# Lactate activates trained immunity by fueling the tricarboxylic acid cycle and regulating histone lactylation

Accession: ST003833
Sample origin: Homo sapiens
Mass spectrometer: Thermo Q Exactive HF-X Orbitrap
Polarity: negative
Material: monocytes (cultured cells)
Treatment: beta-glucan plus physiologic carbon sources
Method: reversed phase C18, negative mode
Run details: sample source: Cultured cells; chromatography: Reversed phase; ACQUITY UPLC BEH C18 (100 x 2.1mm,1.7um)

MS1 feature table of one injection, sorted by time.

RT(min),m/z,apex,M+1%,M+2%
14.59,145.051,1.1e4,-,-
14.61,75.009,1.2e5,-,-
14.61,208.935,1.0e5,-,-
14.62,112.052,1.1e5,-,-
14.62,140.986,5.1e4,-,-
14.62,111.020,3.7e4,-,-
14.63,190.928,9.0e4,-,-
14.65,75.009,1.2e5,-,-
14.65,112.986,5.6e4,-,-
14.65,146.961,5.3e4,-,-
14.65,101.024,3.7e4,-,-
14.67,94.981,1.1e5,-,-
14.67,116.072,3.1e4,-,-
14.68,145.051,1.2e4,-,-
14.70,146.939,1.4e5,-,-
14.71,75.009,1.5e5,-,-
14.71,208.935,1.0e5,-,-
14.74,112.052,1.0e5,-,-
14.76,96.970,3.7e4,-,-
14.79,140.986,4.8e4,-,-
14.81,75.009,1.1e5,-,-
14.82,112.052,1.1e5,-,-
14.82,76.970,1.5e4,-,-
14.85,146.939,1.5e5,-,-
14.85,96.970,3.9e4,-,-
14.85,145.051,9.4e3,-,-
14.86,75.009,1.3e5,-,-
14.86,112.052,1.1e5,-,-
14.86,122.025,5.6e4,-,-
14.86,112.986,5.6e4,-,-
14.88,94.981,1.2e5,-,-
14.89,112.052,1.0e5,-,-
14.89,145.051,1.1e4,-,-
14.90,122.025,5.6e4,-,-
14.92,145.051,1.0e4,-,-
14.93,111.020,3.8e4,-,-
14.94,112.052,1.0e5,-,-
14.94,343.995,1.2e4,-,-
14.94,145.051,9.9e3,-,-
